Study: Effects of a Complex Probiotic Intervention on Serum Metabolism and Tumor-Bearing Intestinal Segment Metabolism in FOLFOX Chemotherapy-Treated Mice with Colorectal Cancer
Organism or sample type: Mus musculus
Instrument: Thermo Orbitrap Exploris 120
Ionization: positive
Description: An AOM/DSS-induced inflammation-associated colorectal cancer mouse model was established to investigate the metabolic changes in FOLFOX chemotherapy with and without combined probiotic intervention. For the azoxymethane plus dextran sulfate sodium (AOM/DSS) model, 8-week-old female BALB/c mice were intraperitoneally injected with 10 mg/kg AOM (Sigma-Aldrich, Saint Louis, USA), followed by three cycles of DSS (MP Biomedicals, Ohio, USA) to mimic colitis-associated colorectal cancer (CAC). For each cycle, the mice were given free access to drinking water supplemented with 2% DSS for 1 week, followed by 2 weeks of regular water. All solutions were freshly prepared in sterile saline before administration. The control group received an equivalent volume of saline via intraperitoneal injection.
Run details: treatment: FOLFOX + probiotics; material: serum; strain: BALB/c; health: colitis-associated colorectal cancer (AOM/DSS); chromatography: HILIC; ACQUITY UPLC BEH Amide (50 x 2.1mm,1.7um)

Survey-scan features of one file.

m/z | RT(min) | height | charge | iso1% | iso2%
250.989 | 0.19 | 5.6e4 | - | - | -
74.100 | 0.20 | 6.4e4 | - | - | -
74.099 | 0.21 | 1.8e5 | - | - | -
74.101 | 0.23 | 4.7e4 | - | - | -
684.205 | 0.26 | 3.0e6 | 1 | 71 | -
812.656 | 0.26 | 2.9e6 | 1 | 65 | -
892.740 | 0.26 | 2.4e6 | 1 | 49 | -
730.542 | 0.26 | 2.1e6 | 1 | 46 | -
758.223 | 0.26 | 2.0e6 | - | - | -
916.741 | 0.26 | 2.0e6 | 1 | 52 | -
868.740 | 0.26 | 1.6e6 | - | - | -
367.336 | 0.27 | 2.7e6 | - | - | -
1012.774 | 0.27 | 2.7e6 | 1 | 64 | -
647.461 | 0.27 | 2.5e6 | - | - | -
700.375 | 0.27 | 1.7e6 | - | - | -
562.520 | 0.27 | 1.6e6 | - | - | -
604.462 | 0.27 | 1.3e6 | - | - | -
427.358 | 0.27 | 1.2e6 | - | - | -
308.295 | 0.27 | 1.1e6 | - | - | -
586.521 | 0.28 | 2.8e6 | - | - | -
770.604 | 0.30 | 1.1e6 | - | - | -
312.238 | 0.30 | 7.6e5 | - | - | -
744.591 | 0.32 | 2.9e6 | - | - | -
786.676 | 0.32 | 2.7e6 | - | - | -
749.531 | 0.32 | 1.8e6 | 1 | 71 | -
745.557 | 0.32 | 1.6e6 | - | - | -
797.625 | 0.32 | 7.3e5 | - | - | -
718.576 | 0.32 | 6.5e5 | - | - | -
90.403 | 0.32 | 6.2e5 | - | - | -
776.610 | 0.32 | 5.8e5 | - | - | -
801.620 | 0.33 | 2.9e6 | 1 | 50 | -
776.560 | 0.33 | 2.6e6 | 1 | 35 | -
872.558 | 0.33 | 1.8e6 | - | - | -
81.619 | 0.33 | 1.5e6 | - | - | -
840.642 | 0.33 | 9.1e5 | - | - | -
794.567 | 0.33 | 8.6e5 | 1 | 74 | -
90.291 | 0.33 | 8.4e5 | - | - | -
87.398 | 0.33 | 8.2e5 | - | - | -
81.731 | 0.33 | 5.9e5 | - | - | -
856.583 | 0.34 | 2.2e6 | - | - | -
820.527 | 0.34 | 2.1e6 | 1 | 70 | -
752.561 | 0.34 | 2.0e6 | 1 | 37 | -
848.557 | 0.34 | 1.9e6 | 1 | 51 | -
87.625 | 0.34 | 1.9e6 | - | - | -
833.653 | 0.34 | 1.7e6 | - | - | -
778.574 | 0.34 | 1.3e6 | - | - | -
724.527 | 0.34 | 1.2e6 | - | - | -
89.738 | 0.34 | 1.2e6 | - | - | -
87.736 | 0.34 | 1.2e6 | - | - | -
748.582 | 0.34 | 9.2e5 | - | - | -
780.590 | 0.34 | 6.3e5 | - | - | -
89.514 | 0.34 | 5.8e5 | - | - | -
149.023 | 0.34 | 5.7e5 | - | - | -
720.591 | 0.34 | 5.5e5 | - | - | -
757.623 | 0.35 | 3.0e6 | - | - | -
727.576 | 0.35 | 2.0e6 | - | - | -
689.560 | 0.35 | 1.8e6 | - | - | -
755.608 | 0.35 | 1.8e6 | - | - | -
78.287 | 0.35 | 1.1e6 | - | - | -
781.626 | 0.35 | 1.1e6 | - | - | -
741.532 | 0.35 | 9.7e5 | - | - | -
488.301 | 0.35 | 9.4e5 | - | - | -
461.273 | 0.35 | 7.4e5 | - | - | -
753.595 | 0.35 | 7.2e5 | - | - | -
829.616 | 0.35 | 6.9e5 | - | - | -
78.399 | 0.35 | 5.9e5 | - | - | -
872.773 | 0.35 | 5.5e5 | - | - | -
89.849 | 0.35 | 5.1e5 | - | - | -
608.387 | 0.35 | 5.0e5 | - | - | -
900.801 | 0.35 | 4.7e5 | - | - | -
922.784 | 0.35 | 4.5e5 | - | - | -
81.066 | 0.35 | 4.1e5 | - | - | -
453.168 | 0.35 | 3.2e5 | - | - | -
785.653 | 0.36 | 2.6e6 | - | - | -
83.060 | 0.36 | 7.6e5 | - | - | -
228.196 | 0.36 | 7.2e5 | - | - | -
435.395 | 0.36 | 7.1e5 | - | - | -
259.152 | 0.36 | 5.6e5 | - | - | -
874.788 | 0.36 | 5.6e5 | - | - | -
743.611 | 0.36 | 4.3e5 | - | - | -
186.149 | 0.36 | 2.4e5 | - | - | -
295.212 | 0.37 | 1.5e6 | - | - | -
725.560 | 0.37 | 1.1e6 | 1 | 43 | -
628.196 | 0.37 | 3.9e5 | - | - | -
283.108 | 0.37 | 3.3e5 | - | - | -
109.101 | 0.37 | 3.0e5 | - | - | -
87.055 | 0.37 | 2.7e5 | - | - | -
554.176 | 0.37 | 2.0e5 | - | - | -
172.133 | 0.38 | 1.7e6 | - | - | -
193.143 | 0.38 | 1.0e6 | - | - | -
90.091 | 0.38 | 7.2e5 | - | - | -
356.265 | 0.38 | 6.3e5 | - | - | -
347.222 | 0.38 | 5.9e5 | - | - | -
216.196 | 0.38 | 5.0e5 | - | - | -
158.118 | 0.38 | 4.3e5 | - | - | -
437.375 | 0.38 | 3.4e5 | - | - | -
772.525 | 0.38 | 3.3e5 | - | - | -
702.215 | 0.38 | 3.2e5 | 1 | 68 | -
132.102 | 0.38 | 3.1e5 | - | - | -
338.342 | 0.38 | 2.8e5 | - | - | -
776.233 | 0.38 | 2.8e5 | - | - | -
496.422 | 0.38 | 2.5e5 | - | - | -
199.181 | 0.38 | 2.4e5 | - | - | -
199.169 | 0.38 | 2.2e5 | - | - | -
173.086 | 0.38 | 2.0e5 | - | - | -
144.982 | 0.38 | 1.8e5 | - | - | -
130.065 | 0.39 | 3.1e6 | - | - | -
381.312 | 0.39 | 2.6e6 | 1 | 24 | -
466.354 | 0.39 | 2.4e6 | - | - | -
171.092 | 0.39 | 1.3e6 | - | - | -
298.223 | 0.39 | 1.2e6 | - | - | -
429.374 | 0.39 | 8.4e5 | 1 | 45 | -
114.066 | 0.39 | 7.5e5 | - | - | -
339.238 | 0.39 | 6.8e5 | - | - | -
581.240 | 0.39 | 6.5e5 | 1 | 53 | -
316.145 | 0.39 | 6.3e5 | - | - | -
614.485 | 0.39 | 5.4e5 | - | - | -
279.159 | 0.39 | 5.1e5 | - | - | -
570.458 | 0.39 | 4.8e5 | - | - | -
288.254 | 0.39 | 4.7e5 | - | - | -
446.400 | 0.39 | 4.4e5 | - | - | -
584.474 | 0.39 | 4.4e5 | - | - | -
526.432 | 0.39 | 4.1e5 | - | - | -
296.259 | 0.39 | 4.0e5 | - | - | -
610.185 | 0.39 | 3.9e5 | - | - | -
658.511 | 0.39 | 3.7e5 | - | - | -
116.071 | 0.39 | 3.6e5 | - | - | -
217.180 | 0.39 | 3.6e5 | - | - | -
294.243 | 0.39 | 3.6e5 | - | - | -
161.117 | 0.39 | 3.3e5 | - | - | -
433.332 | 0.39 | 3.1e5 | - | - | -
540.447 | 0.39 | 3.1e5 | - | - | -
672.527 | 0.39 | 3.0e5 | - | - | -
628.501 | 0.39 | 2.7e5 | - | - | -
117.091 | 0.39 | 2.7e5 | - | - | -
438.379 | 0.39 | 2.7e5 | - | - | -
314.129 | 0.39 | 2.6e5 | - | - | -
118.086 | 0.39 | 2.2e5 | - | - | -
95.086 | 0.39 | 1.9e5 | - | - | -
179.128 | 0.40 | 2.0e6 | - | - | -
174.079 | 0.40 | 1.7e6 | - | - | -
88.076 | 0.40 | 1.6e6 | - | - | -
345.244 | 0.40 | 1.3e6 | - | - | -
342.249 | 0.40 | 1.3e6 | - | - | -
117.102 | 0.40 | 1.2e6 | - | - | -
114.091 | 0.40 | 1.1e6 | - | - | -
245.136 | 0.40 | 1.0e6 | - | - | -
103.075 | 0.40 | 9.3e5 | - | - | -
157.076 | 0.40 | 8.8e5 | - | - | -
146.060 | 0.40 | 7.3e5 | - | - | -
159.092 | 0.40 | 5.1e5 | - | - | -
268.212 | 0.40 | 3.9e5 | - | - | -
147.102 | 0.40 | 3.8e5 | - | - | -
482.406 | 0.40 | 2.6e5 | - | - | -
99.055 | 0.40 | 2.4e5 | - | - | -
600.470 | 0.40 | 2.1e5 | - | - | -
740.524 | 0.41 | 2.4e6 | - | - | -
317.212 | 0.41 | 2.3e6 | - | - | -
284.207 | 0.41 | 2.1e6 | - | - | -
108.056 | 0.41 | 1.1e6 | - | - | -
125.071 | 0.41 | 9.6e5 | - | - | -
220.108 | 0.41 | 9.3e5 | - | - | -
742.536 | 0.41 | 8.1e5 | - | - | -
171.149 | 0.41 | 7.7e5 | - | - | -
219.077 | 0.41 | 7.1e5 | - | - | -
172.087 | 0.41 | 6.7e5 | - | - | -
212.165 | 0.41 | 6.4e5 | - | - | -
369.352 | 0.41 | 2.3e5 | - | - | -
165.112 | 0.43 | 2.0e6 | - | - | -
221.092 | 0.43 | 1.9e6 | - | - | -
174.149 | 0.43 | 1.6e6 | - | - | -
90.055 | 0.43 | 1.4e6 | - | - | -
231.121 | 0.43 | 1.1e6 | - | - | -
874.546 | 0.43 | 6.8e5 | - | - | -
279.232 | 0.43 | 5.1e5 | - | - | -
99.092 | 0.43 | 4.6e5 | - | - | -
253.165 | 0.44 | 2.0e6 | - | - | -
332.317 | 0.44 | 6.2e5 | - | - | -
382.296 | 0.44 | 4.0e5 | - | - | -
743.609 | 0.44 | 3.7e5 | - | - | -
836.669 | 0.44 | 3.5e5 | - | - | -
554.406 | 0.44 | 3.3e5 | - | - | -
792.553 | 0.45 | 2.5e6 | 1 | 56 | -
858.573 | 0.45 | 2.4e6 | 1 | 57 | -
860.588 | 0.45 | 2.0e6 | - | - | -
281.175 | 0.45 | 8.8e5 | - | - | -
170.071 | 0.45 | 7.3e5 | - | - | -
862.600 | 0.45 | 7.0e5 | - | - | -
753.599 | 0.45 | 5.6e5 | - | - | -
745.626 | 0.45 | 5.0e5 | - | - | -
990.704 | 0.46 | 3.0e6 | 1 | 62 | -
757.623 | 0.46 | 2.5e6 | - | - | -
217.105 | 0.46 | 2.5e6 | - | - | -
218.093 | 0.46 | 2.4e6 | - | - | -
240.181 | 0.46 | 2.2e6 | - | - | -
803.606 | 0.46 | 1.8e6 | - | - | -
89.060 | 0.46 | 1.5e6 | - | - | -
799.671 | 0.46 | 1.1e6 | - | - | -
717.593 | 0.46 | 1.1e6 | - | - | -
334.296 | 0.46 | 8.8e5 | - | - | -
